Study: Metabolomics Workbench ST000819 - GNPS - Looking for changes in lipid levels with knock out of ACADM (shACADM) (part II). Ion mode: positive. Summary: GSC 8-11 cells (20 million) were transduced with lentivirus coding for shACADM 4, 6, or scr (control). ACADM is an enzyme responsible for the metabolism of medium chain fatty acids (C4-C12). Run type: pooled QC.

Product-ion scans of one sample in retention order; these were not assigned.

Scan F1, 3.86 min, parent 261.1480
[98.9760 100, 99.9793 28, 107.0890 9, 140.0023 27, 141.0046 27, 158.9985 18, 159.0354 18, 160.0023 17, 160.0316 8, 160.0383 16, 201.0241 10, 201.0610 21, 244.1183 15, 244.1789 9]

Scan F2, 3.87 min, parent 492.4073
[60.0865 2, 88.1124 2, 101.1093 5, 102.1287 100, 149.0225 6, 251.0442 7, 279.1609 3, 307.1097 14, 325.2191 2, 363.1726 33, 391.2907 3, 419.2309 27, 475.2961 49, 492.4008 86]

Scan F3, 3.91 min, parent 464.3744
[74.0984 71, 88.1095 2, 147.0652 2, 171.1395 2, 176.1046 3, 343.0185 2, 429.3660 6, 429.3806 5, 431.0915 4, 446.3830 7, 446.4137 2, 447.1154 4, 447.3839 4, 464.3757 100]

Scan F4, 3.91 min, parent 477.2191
[117.0100 12, 135.0208 4, 147.0155 5, 165.0319 17, 183.0410 25, 229.0015 77, 313.0690 5, 347.3162 9, 361.0919 6, 379.1034 23, 417.1518 5, 435.1672 100, 460.2773 4, 477.2172 81]

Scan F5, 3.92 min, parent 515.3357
[59.0656 1, 101.1115 1, 125.1102 3, 303.2656 2, 413.2739 1, 414.2655 2, 416.2198 2, 455.2979 2, 455.3289 2, 471.3493 18, 479.3350 1, 498.2726 1, 498.4437 1, 515.3333 100]

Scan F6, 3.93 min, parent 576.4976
[81.0707 2, 95.0863 2, 123.1176 2, 137.1327 2, 173.1332 2, 209.1535 2, 243.2101 2, 261.2212 2, 279.2321 51, 447.3513 2, 523.4478 4, 541.4606 9, 559.4706 70, 576.4940 100]

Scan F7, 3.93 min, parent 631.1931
[223.0616 8, 343.0135 9, 355.0681 9, 356.0689 16, 357.0655 22, 358.0710 21, 371.1036 12, 372.1025 29, 373.0998 28, 374.0985 35, 432.0869 11, 446.1156 9, 599.4562 11, 631.1973 100]

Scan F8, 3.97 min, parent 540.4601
[88.1122 4, 101.1115 5, 102.1289 56, 149.0214 2, 223.1632 4, 281.0443 7, 283.0544 7, 327.2060 2, 487.4404 5, 505.3875 9, 505.4137 10, 523.1063 5, 523.4283 7, 540.4570 100]

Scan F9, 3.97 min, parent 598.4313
[405.3718 100, 415.3643 3, 429.3727 5, 447.3856 5, 527.4778 14, 527.5085 6, 545.3808 16, 545.4765 10, 545.4986 22, 563.3851 5, 563.5015 34, 581.4000 18, 581.5159 52, 598.4319 96]

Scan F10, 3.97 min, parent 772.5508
[184.0726 21, 413.2569 1, 631.4663 1, 754.5375 84, 772.5479 100]

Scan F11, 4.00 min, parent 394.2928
[149.0226 68, 150.0267 77, 151.0279 89, 152.0322 32, 167.0326 7, 168.0379 13, 169.0421 20, 195.1233 13, 263.1524 5, 280.1705 9, 281.1664 10, 282.1646 6, 377.3323 18, 394.2924 100]

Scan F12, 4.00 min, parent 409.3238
[57.0737 3, 71.0877 4, 113.1334 4, 149.0234 100, 150.0273 53, 167.0346 15, 168.0368 8, 261.1482 2, 262.1520 4, 279.1610 8, 280.1630 12, 391.2855 3, 392.2888 93, 409.3296 17]

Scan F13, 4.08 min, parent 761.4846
[179.1071 4, 203.1435 1, 219.1747 77, 632.3323 1, 688.3961 3, 743.5453 1, 744.4568 10, 761.4857 100]

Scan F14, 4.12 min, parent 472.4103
[59.0630 38, 102.1285 100, 132.1402 8, 227.1976 9, 297.1838 10, 353.2464 9, 391.3949 15, 399.2516 8, 405.3750 7, 409.4051 30, 413.2647 27, 414.2666 18, 437.3962 28, 455.3072 8]

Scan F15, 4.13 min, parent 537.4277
[59.0636 15, 281.0482 1, 337.2081 1, 375.2804 2, 393.2945 1, 416.3711 1, 477.3292 4, 479.3784 1, 501.4469 1, 520.1384 1, 520.2734 1, 535.7100 1, 537.4234 100]

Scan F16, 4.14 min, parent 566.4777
[88.1136 19, 132.1414 1, 161.1297 1, 369.3499 49, 391.2903 1, 419.3545 1, 465.3694 2, 479.3771 6, 531.4133 1, 531.4391 2, 548.4897 1, 549.4455 1, 549.5338 1, 566.4755 100]

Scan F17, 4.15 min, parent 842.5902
[184.0724 13, 452.3713 1, 659.5190 1, 674.4362 7, 806.5686 37, 824.5783 60, 839.8734 1, 842.5858 100]

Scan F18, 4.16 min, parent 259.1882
[59.0621 12, 88.1159 31, 98.9747 40, 123.0499 16, 158.0141 100, 199.0422 20, 200.0896 16, 200.1263 21, 214.1412 17, 217.1069 22, 242.1413 19, 242.1829 19, 242.2178 15, 259.1857 30]

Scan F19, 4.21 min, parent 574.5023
[255.2309 4, 297.2823 3, 307.3004 4, 325.3130 4, 349.3510 3, 401.4111 8, 419.4236 37, 437.4362 88, 465.4319 39, 521.4468 15, 539.4286 3, 539.4672 34, 557.4739 100, 557.5193 4]

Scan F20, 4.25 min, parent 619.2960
[88.1121 1, 117.0072 1, 117.0134 1, 339.2549 4, 361.1511 1, 451.0995 1, 533.2203 6, 563.2321 6, 589.2918 14, 601.3730 1, 619.2938 100]

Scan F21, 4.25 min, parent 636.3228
[117.0116 1, 563.2333 2, 589.2846 11, 619.2938 100, 636.3218 14]

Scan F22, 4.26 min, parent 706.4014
[88.1133 19, 184.0726 15, 185.0792 2, 337.2730 4, 605.4606 1, 646.1756 1, 646.3981 1, 646.4617 3, 647.5059 8, 648.4994 15, 648.5222 16, 648.5453 2, 653.4955 2, 706.4006 100]

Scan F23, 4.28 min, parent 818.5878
[184.0730 10, 635.4658 2, 759.4574 5, 800.5755 16, 818.5868 100]

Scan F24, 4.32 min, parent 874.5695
[59.0634 1, 184.0733 4, 484.3522 1, 574.2775 1, 648.4270 1, 756.5488 1, 812.3700 1, 812.5125 13, 814.5325 1, 816.5701 1, 856.5131 1, 856.5776 12, 857.5446 1, 874.5679 100]

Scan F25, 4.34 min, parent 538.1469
[207.0327 41, 223.0638 100, 281.0513 73, 283.0486 6, 297.0855 12, 299.0644 17, 341.0023 4, 400.9816 3, 415.0379 5, 503.0911 8, 503.1091 3, 521.1136 43, 521.1403 5, 538.1490 50]

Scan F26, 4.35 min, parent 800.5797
[184.0732 18, 782.5689 100, 800.5767 57]

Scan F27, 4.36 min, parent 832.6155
[184.0743 17, 649.4621 1, 649.5096 2, 729.4891 1, 756.5538 100, 773.4913 1, 773.5266 1, 774.5632 77, 800.5734 1, 814.5278 2, 814.5804 3, 820.5397 2]

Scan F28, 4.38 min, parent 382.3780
[59.0628 70, 88.1131 17, 102.1357 4, 281.2527 9, 329.3277 3, 347.2469 4, 347.3397 6, 364.3185 8, 365.2348 7, 365.2730 11, 365.3057 9, 365.3327 5, 365.3469 10, 382.3788 100]

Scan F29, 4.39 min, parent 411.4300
[59.0638 8, 74.0984 15, 88.1135 100, 109.1033 6, 132.1393 8, 149.0249 4, 311.2865 11, 324.3242 29, 353.2176 4, 353.3219 4, 375.3801 8, 393.3699 7, 394.2924 6, 411.4269 95]

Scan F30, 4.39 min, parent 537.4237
[59.0625 9, 59.0701 4, 281.0455 4, 281.0701 3, 327.9673 2, 356.0775 2, 385.3416 2, 386.2965 5, 477.2753 3, 504.1071 3, 519.4229 3, 519.4695 2, 520.3547 7, 537.4208 100]

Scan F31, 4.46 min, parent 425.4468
[59.0621 1, 88.0770 11, 88.1134 100, 240.1522 1, 393.3342 1, 425.4442 36]

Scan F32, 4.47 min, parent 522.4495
[88.1134 56, 132.1384 88, 165.0959 10, 184.0709 8, 355.0663 6, 416.2906 11, 427.3623 17, 435.3410 11, 445.3715 18, 487.3790 100, 487.4200 4, 505.3065 6, 505.4167 6, 522.4559 100]

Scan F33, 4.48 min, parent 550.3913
[131.0833 2, 132.1412 2, 165.0905 71, 205.1214 4, 253.1963 3, 280.2153 2, 318.1005 2, 429.3766 44, 451.3813 2, 470.3495 6, 490.2635 3, 497.4413 3, 515.4333 6, 550.3988 100]

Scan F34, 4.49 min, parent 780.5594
[184.0741 10, 313.2724 1, 443.3273 1, 621.4899 12, 695.4942 1, 695.5152 2, 721.4677 1, 762.5048 24, 780.5513 100]

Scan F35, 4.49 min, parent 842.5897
[184.0730 13, 413.2494 1, 413.2698 1, 414.2644 2, 451.3882 2, 452.3764 2, 452.4014 1, 672.4609 1, 672.4808 1, 782.5560 1, 782.5816 1, 806.5699 15, 824.5685 43, 842.5902 100]

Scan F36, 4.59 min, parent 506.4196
[88.1133 46, 279.1126 4, 321.0240 8, 321.1260 4, 335.1674 5, 377.0807 13, 377.0966 21, 377.1844 14, 428.3571 5, 433.1548 37, 489.2156 28, 489.2365 12, 489.3135 5, 506.4227 100]

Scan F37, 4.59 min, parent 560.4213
[88.1141 15, 97.0989 2, 123.1158 2, 165.0844 2, 165.0926 2, 257.1812 1, 417.2558 2, 524.4330 2, 525.4241 1, 560.4212 100]

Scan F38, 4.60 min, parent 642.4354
[119.0855 3, 385.2956 3, 456.1268 3, 505.3551 3, 511.1919 3, 512.1921 9, 513.1947 11, 568.2527 5, 569.2572 9, 621.3084 3, 624.3226 4, 625.3210 100, 625.4084 20, 642.4362 12]

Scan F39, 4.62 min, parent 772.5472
[124.9975 1, 152.0719 2, 184.0726 14, 509.1826 1, 565.2371 1, 579.5370 1, 621.3127 7, 638.3348 2, 719.5340 1, 754.4872 1, 754.5382 13, 754.5958 1, 770.0999 1, 772.5473 100]

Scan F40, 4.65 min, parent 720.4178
[83.0870 1, 100.1134 11, 184.0748 1, 565.2648 1, 621.3080 7, 660.2581 1, 718.0812 1, 720.4147 100]

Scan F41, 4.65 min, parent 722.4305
[102.1289 19, 335.1777 2, 433.1530 1, 453.1201 1, 509.1834 9, 565.2471 7, 621.3102 100, 722.4217 70]

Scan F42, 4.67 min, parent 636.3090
[219.1746 4, 337.1484 10, 509.1770 8, 565.2406 17, 619.2942 100, 619.3207 31, 619.5294 18, 621.3013 92, 636.3065 50]

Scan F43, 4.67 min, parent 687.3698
[184.0725 4, 627.3187 100, 645.3207 14, 646.3041 15, 687.3743 7]

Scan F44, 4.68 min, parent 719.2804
[99.0930 2, 184.0730 19, 367.0980 1, 463.3275 1, 659.2581 2, 701.5582 2, 719.2773 100]

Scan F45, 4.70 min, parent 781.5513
[161.1059 2, 184.0733 13, 185.0791 2, 306.2794 13, 621.3079 2, 622.4854 8, 719.2849 4, 720.2776 5, 721.2848 59, 739.2892 2, 763.5169 30, 764.4992 2, 764.5267 8, 781.5551 100]

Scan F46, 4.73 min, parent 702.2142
[184.0738 6, 223.0641 14, 266.9997 9, 281.0519 16, 297.0835 9, 341.0189 24, 355.0710 55, 371.1024 58, 429.0898 41, 445.1209 41, 643.2928 5, 644.2978 7, 667.1738 16, 702.2134 100]

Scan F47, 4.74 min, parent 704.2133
[343.0170 8, 355.0708 15, 356.0713 10, 357.0690 19, 371.1019 16, 372.1030 10, 373.0997 20, 429.0895 8, 431.0876 19, 445.1216 8, 447.1196 19, 644.2955 34, 669.1747 11, 704.2127 100]

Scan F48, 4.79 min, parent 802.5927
[184.0729 16, 185.0766 1, 784.5820 100, 802.5901 66]

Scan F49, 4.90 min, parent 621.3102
[117.0114 1, 223.0517 2, 271.2049 2, 279.1123 2, 335.1790 2, 377.0945 2, 453.1235 3, 509.1853 14, 535.2374 1, 561.3497 2, 565.2480 16, 591.3026 1, 619.3505 1, 621.3120 100]

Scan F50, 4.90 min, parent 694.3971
[74.0991 8, 407.2430 1, 579.5344 75, 621.3116 1, 634.4321 1, 677.3602 1, 677.5188 2, 694.3980 100]

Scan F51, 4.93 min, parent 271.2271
[59.0636 49, 83.0878 36, 97.1120 52, 109.0989 73, 121.1068 37, 151.1445 33, 187.1432 100, 211.1414 68, 235.1930 31, 235.2088 41, 253.1993 42, 253.2236 42, 254.1445 32, 254.2402 42]

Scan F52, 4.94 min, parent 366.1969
[88.1132 33, 102.0937 5, 139.0159 4, 201.0495 15, 223.1020 2, 279.0930 100, 281.1538 3, 282.1805 8, 283.1666 3, 284.2863 8, 331.2427 8, 349.2586 8, 349.2970 9, 366.1994 49]

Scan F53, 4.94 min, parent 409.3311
[71.0880 8, 149.0226 100, 150.0270 40, 151.0773 6, 165.0895 7, 167.0315 16, 168.0385 5, 177.0945 6, 262.1488 11, 293.2108 9, 373.3041 7, 392.2865 77, 392.3430 5, 409.3300 85]

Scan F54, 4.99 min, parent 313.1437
[59.0653 6, 91.0558 92, 149.0243 100, 205.0853 44, 222.1254 5, 239.0719 10, 253.1252 3, 277.2144 5, 278.2194 4, 295.1674 4, 296.2005 8, 296.2292 15, 296.2577 6, 313.1446 74]

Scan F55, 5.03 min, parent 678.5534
[184.0725 24, 185.0758 11, 186.0766 10, 187.0810 1, 660.5444 1, 675.5463 1, 676.3672 1, 678.5525 100]

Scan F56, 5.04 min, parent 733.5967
[184.0732 26, 282.2798 1, 657.5343 1, 675.5431 100, 733.5979 19]

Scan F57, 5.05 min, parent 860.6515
[184.0731 11, 784.5840 100, 802.5941 65, 842.6046 1, 860.6450 43]

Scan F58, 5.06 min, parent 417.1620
[147.1141 5, 162.9494 6, 222.0258 3, 223.0541 3, 229.0007 8, 236.2341 4, 264.2695 2, 335.1754 4, 348.2437 22, 357.2492 71, 357.7482 3, 361.0977 6, 400.3502 4, 417.1617 100]

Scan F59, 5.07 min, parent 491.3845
[59.0631 30, 100.1161 5, 101.1094 7, 184.0716 1, 357.2981 11, 456.3348 6, 459.4120 1, 491.3868 100]

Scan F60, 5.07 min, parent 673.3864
[59.0633 40, 184.0746 100, 335.2216 33, 338.2739 7, 385.2846 7, 504.3696 16, 521.3879 8, 522.3683 25, 548.0089 34, 638.4718 9, 638.4893 50, 656.4340 14, 656.4860 14]
